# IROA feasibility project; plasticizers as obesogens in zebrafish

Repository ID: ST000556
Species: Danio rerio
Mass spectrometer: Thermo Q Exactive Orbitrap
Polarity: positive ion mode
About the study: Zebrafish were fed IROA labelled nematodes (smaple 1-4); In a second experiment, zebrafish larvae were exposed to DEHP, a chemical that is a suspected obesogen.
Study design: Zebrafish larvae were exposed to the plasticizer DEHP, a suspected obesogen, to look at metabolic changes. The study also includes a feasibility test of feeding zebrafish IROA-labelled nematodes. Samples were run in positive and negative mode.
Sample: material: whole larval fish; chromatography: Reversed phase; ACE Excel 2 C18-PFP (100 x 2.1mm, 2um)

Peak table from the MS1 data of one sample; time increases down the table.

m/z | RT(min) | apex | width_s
266.053 | 2.17 | 6.7e4 | 4
250.080 | 2.18 | 1.4e5 | 4
228.097 | 2.18 | 1.2e5 | 4
196.046 | 2.18 | 4.4e4 | 4
367.159 | 2.20 | 5.9e4 | 4
93.016 | 2.20 | 5.3e4 | 1
102.535 | 2.20 | 5.3e4 | 8
104.523 | 2.20 | 4.3e4 | 1
154.083 | 2.21 | 1.1e5 | 4
219.133 | 2.21 | 4.2e4 | 4
133.099 | 2.21 | 6.0e4 | 4
119.524 | 2.22 | 2.9e5 | 4
232.128 | 2.22 | 1.7e5 | 4
122.027 | 2.23 | 2.2e5 | 3
110.519 | 2.23 | 2.1e5 | 3
145.029 | 2.23 | 1.7e5 | 3
101.023 | 2.23 | 9.7e4 | 4
224.110 | 2.23 | 8.5e4 | 4
123.048 | 2.23 | 7.0e4 | 3
179.004 | 2.23 | 5.9e4 | 3
117.518 | 2.23 | 5.0e4 | 3
104.034 | 2.23 | 4.7e4 | 7
131.033 | 2.23 | 1.1e5 | 4
198.076 | 2.29 | 9.9e4 | 4
127.989 | 2.30 | 5.9e4 | 79
146.029 | 2.42 | 5.7e4 | 17
332.075 | 2.44 | 8.0e4 | 4
90.504 | 2.48 | 4.4e4 | 18
146.165 | 2.48 | 1.2e5 | 117
95.153 | 2.49 | 1.1e5 | 4
140.152 | 2.49 | 1.6e5 | 4
164.147 | 2.49 | 9.1e4 | 4
143.162 | 2.49 | 8.1e4 | 4
89.035 | 2.50 | 1.5e5 | 112
122.019 | 2.50 | 2.5e5 | 335
133.099 | 2.52 | 1.2e5 | 4
348.068 | 2.52 | 7.3e4 | 5
139.119 | 2.52 | 1.4e5 | 4
143.959 | 2.52 | 9.6e4 | 318
145.954 | 2.52 | 4.9e4 | 238
125.071 | 2.52 | 4.2e4 | 5
160.104 | 2.53 | 2.7e5 | 4
154.083 | 2.53 | 2.4e5 | 4
169.976 | 2.53 | 8.3e4 | 59
136.115 | 2.53 | 5.0e4 | 4
79.520 | 2.53 | 1.2e5 | 73
90.110 | 2.53 | 7.1e4 | 4
134.106 | 2.54 | 1.3e5 | 4
126.990 | 2.54 | 1.3e5 | 308
142.962 | 2.54 | 7.4e4 | 109
139.963 | 2.54 | 1.7e5 | 310
104.107 | 2.54 | 1.1e5 | 69
97.969 | 2.54 | 4.3e4 | 310
144.992 | 2.56 | 1.1e5 | 331
141.978 | 2.56 | 1.1e5 | 306
166.072 | 2.56 | 6.6e4 | 4
138.082 | 2.57 | 5.2e4 | 1
97.534 | 2.58 | 4.2e4 | 28
247.128 | 2.69 | 4.7e4 | 5
175.107 | 2.72 | 1.5e5 | 4
302.163 | 2.72 | 8.4e4 | 6
171.534 | 2.73 | 1.9e5 | 4
245.076 | 2.75 | 2.1e5 | 4
267.058 | 2.75 | 1.2e5 | 4
282.491 | 2.77 | 6.4e4 | 14
142.123 | 2.78 | 1.1e5 | 7
126.027 | 2.88 | 4.7e4 | 48
121.040 | 2.89 | 2.2e5 | 4
127.072 | 2.90 | 6.0e4 | 4
76.039 | 3.01 | 4.2e4 | 181
160.133 | 3.02 | 4.6e4 | 5
159.112 | 3.02 | 4.3e4 | 6
158.154 | 3.05 | 5.5e4 | 6
153.052 | 3.14 | 1.4e5 | 6
113.060 | 3.14 | 1.2e5 | 7
238.092 | 3.15 | 2.5e5 | 5
239.101 | 3.15 | 2.2e5 | 5
240.109 | 3.15 | 1.1e5 | 5
164.056 | 3.15 | 4.9e4 | 5
165.064 | 3.16 | 5.0e4 | 4
201.028 | 3.19 | 1.2e5 | 5
344.057 | 3.19 | 6.8e4 | 5
189.521 | 3.19 | 1.8e5 | 5
269.161 | 3.24 | 4.3e4 | 5
160.973 | 3.27 | 4.8e4 | 241
102.518 | 3.28 | 5.0e4 | 238
89.034 | 3.37 | 1.4e5 | 78
88.525 | 3.37 | 1.1e5 | 294
108.536 | 3.37 | 4.5e4 | 4
129.064 | 3.38 | 1.0e5 | 5
153.064 | 3.38 | 4.9e4 | 5
204.063 | 3.38 | 2.7e5 | 4
187.098 | 3.38 | 1.7e5 | 5
147.044 | 3.38 | 8.3e4 | 4
119.049 | 3.38 | 8.0e4 | 5
272.053 | 3.38 | 5.3e4 | 5
107.049 | 3.38 | 5.1e4 | 6
123.044 | 3.39 | 2.0e5 | 6
210.082 | 3.39 | 1.9e5 | 4
266.032 | 3.39 | 6.7e4 | 6
184.086 | 3.39 | 1.1e5 | 5
125.069 | 3.39 | 5.3e4 | 5
190.105 | 3.40 | 6.2e4 | 5
113.023 | 3.43 | 5.7e4 | 6
260.072 | 3.47 | 5.2e4 | 5
166.072 | 3.48 | 6.9e4 | 5
182.067 | 3.56 | 1.1e5 | 5
159.535 | 3.56 | 1.0e5 | 5
226.057 | 3.56 | 7.4e4 | 5
148.026 | 3.56 | 2.7e5 | 5
181.060 | 3.56 | 2.2e5 | 5
202.034 | 3.56 | 1.6e5 | 5
139.022 | 3.56 | 5.4e4 | 4
90.977 | 3.57 | 1.1e5 | 78
130.017 | 3.57 | 7.4e4 | 274
97.029 | 3.58 | 6.5e4 | 62
131.533 | 3.59 | 5.6e4 | 5
147.065 | 3.60 | 1.1e5 | 5
122.528 | 3.60 | 6.8e4 | 4
169.047 | 3.61 | 1.6e5 | 5
101.060 | 3.61 | 1.2e5 | 5
164.092 | 3.61 | 4.4e4 | 5
186.616 | 3.66 | 1.5e5 | 7
90.020 | 3.77 | 7.4e4 | 233
232.128 | 3.78 | 8.7e4 | 5
159.044 | 3.78 | 8.1e4 | 6
224.110 | 3.78 | 5.3e4 | 5
136.041 | 3.79 | 8.5e4 | 5
317.079 | 3.79 | 4.8e4 | 5
90.977 | 3.83 | 1.0e5 | 7
79.520 | 3.85 | 8.7e4 | 25
204.134 | 3.86 | 1.9e5 | 5
79.022 | 3.86 | 4.3e4 | 2
187.986 | 3.91 | 1.0e5 | 304
79.022 | 3.91 | 5.0e4 | 5
90.977 | 3.94 | 9.5e4 | 2
139.087 | 3.98 | 7.0e4 | 6
97.008 | 4.02 | 4.9e4 | 184
204.134 | 4.05 | 1.4e5 | 6
90.977 | 4.05 | 9.9e4 | 8
99.044 | 4.15 | 8.8e4 | 6
139.037 | 4.15 | 6.0e4 | 5
151.096 | 4.19 | 1.4e5 | 5
173.078 | 4.20 | 3.2e5 | 6
137.987 | 4.33 | 1.1e5 | 311
167.977 | 4.35 | 9.6e4 | 332
79.520 | 4.35 | 9.2e4 | 28
145.000 | 4.35 | 5.3e4 | 279
142.962 | 4.40 | 5.5e4 | 121
203.139 | 4.47 | 4.5e4 | 6
200.972 | 4.47 | 6.9e4 | 227
90.977 | 4.48 | 1.0e5 | 21
79.520 | 4.61 | 9.3e4 | 21
88.076 | 4.69 | 8.8e4 | 29
146.029 | 4.70 | 6.0e4 | 193
138.986 | 4.74 | 9.3e4 | 309
148.976 | 4.75 | 3.1e5 | 389
106.992 | 4.76 | 5.8e4 | 233
90.977 | 4.78 | 1.0e5 | 12
142.962 | 4.78 | 5.9e4 | 84
99.003 | 4.83 | 8.3e4 | 186
97.028 | 4.83 | 6.1e4 | 59
125.003 | 4.83 | 6.0e4 | 184
163.965 | 4.94 | 4.2e4 | 243
140.982 | 4.97 | 7.0e4 | 310
100.112 | 4.98 | 5.8e4 | 8
204.123 | 5.00 | 2.3e5 | 9
120.981 | 5.02 | 1.8e5 | 181
90.977 | 5.04 | 1.1e5 | 41
105.003 | 5.04 | 6.1e4 | 185
126.998 | 5.06 | 5.5e4 | 204
79.520 | 5.09 | 8.6e4 | 11
157.973 | 5.14 | 1.0e5 | 282
166.986 | 5.15 | 7.9e4 | 129
116.966 | 5.16 | 1.5e5 | 229
190.002 | 5.16 | 5.3e4 | 137
79.520 | 5.17 | 8.1e4 | 3
162.007 | 5.18 | 1.1e5 | 190
79.520 | 5.22 | 7.9e4 | 2
161.969 | 5.23 | 9.7e4 | 200
88.076 | 5.23 | 8.6e4 | 6
189.123 | 5.30 | 1.1e5 | 7
165.034 | 5.30 | 4.4e4 | 6
236.077 | 5.31 | 2.7e5 | 6
276.070 | 5.31 | 2.5e5 | 7
338.040 | 5.31 | 7.2e4 | 7
175.021 | 5.31 | 6.8e4 | 7
167.034 | 5.32 | 2.3e5 | 7
155.527 | 5.32 | 1.1e5 | 7
89.034 | 5.47 | 1.3e5 | 93
79.520 | 5.49 | 8.6e4 | 21
107.033 | 5.53 | 4.5e4 | 158
82.537 | 5.59 | 9.7e4 | 5
186.980 | 5.60 | 9.7e4 | 324
174.052 | 5.62 | 4.2e4 | 7
228.133 | 5.62 | 5.4e4 | 7
147.112 | 5.63 | 8.1e4 | 7
126.027 | 5.65 | 5.6e4 | 157
184.985 | 5.65 | 2.4e5 | 335
79.520 | 5.69 | 9.2e4 | 15
